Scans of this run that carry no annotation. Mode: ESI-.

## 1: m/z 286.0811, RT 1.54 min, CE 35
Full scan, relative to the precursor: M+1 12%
top [above 60% of base peak]: [112.984; 68.994]

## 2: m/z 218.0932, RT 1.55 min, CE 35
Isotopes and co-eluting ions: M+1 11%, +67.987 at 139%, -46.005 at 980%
top [above 60% of base peak]: [172.087]
mid [5-25%]: [156.056; 173.091]
low [below 5%]: [160.841]

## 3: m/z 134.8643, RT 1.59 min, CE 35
top [above 60% of base peak]: [134.864]

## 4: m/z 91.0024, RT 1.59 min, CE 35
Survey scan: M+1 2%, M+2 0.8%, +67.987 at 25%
top [above 60% of base peak]: [74.910; 62.053; 57.058; 57.001; 54.974]

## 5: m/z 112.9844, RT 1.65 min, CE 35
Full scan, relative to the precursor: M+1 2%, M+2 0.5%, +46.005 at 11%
top [above 60% of base peak]: [68.994]
mid [5-25%]: [112.984]

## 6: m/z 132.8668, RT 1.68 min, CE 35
top [above 60% of base peak]: [132.867]
low [below 5%]: [110.120; 115.897]

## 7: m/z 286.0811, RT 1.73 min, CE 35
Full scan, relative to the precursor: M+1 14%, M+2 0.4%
top [above 60% of base peak]: [112.984]
high [25-60%]: [68.994]

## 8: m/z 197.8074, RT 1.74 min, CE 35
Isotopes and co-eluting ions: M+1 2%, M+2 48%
top [above 60% of base peak]: [162.838; 197.807]
high [25-60%]: [160.841]
low [below 5%]: [163.839]

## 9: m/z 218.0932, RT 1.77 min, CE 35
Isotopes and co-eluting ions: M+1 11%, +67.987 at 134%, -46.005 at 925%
top [above 60% of base peak]: [172.087]
mid [5-25%]: [156.056; 173.091]
low [below 5%]: [160.841]

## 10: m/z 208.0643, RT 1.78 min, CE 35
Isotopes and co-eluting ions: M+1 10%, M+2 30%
top [above 60% of base peak]: [172.087]
mid [5-25%]: [156.056; 173.091]
low [below 5%]: [118.991]

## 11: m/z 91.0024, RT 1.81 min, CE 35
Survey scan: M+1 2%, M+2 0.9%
top [above 60% of base peak]: [81.070; 88.001; 55.050; 62.045; 54.963]

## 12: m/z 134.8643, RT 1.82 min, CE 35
top [above 60% of base peak]: [134.864]
low [below 5%]: [91.876]

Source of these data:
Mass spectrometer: Thermo Q Exactive Orbitrap
Run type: blank
Method: HILIC, negative ion mode
Title: Metabolomic analysis of Axon Regeneration in Xenopus laevis Tectum
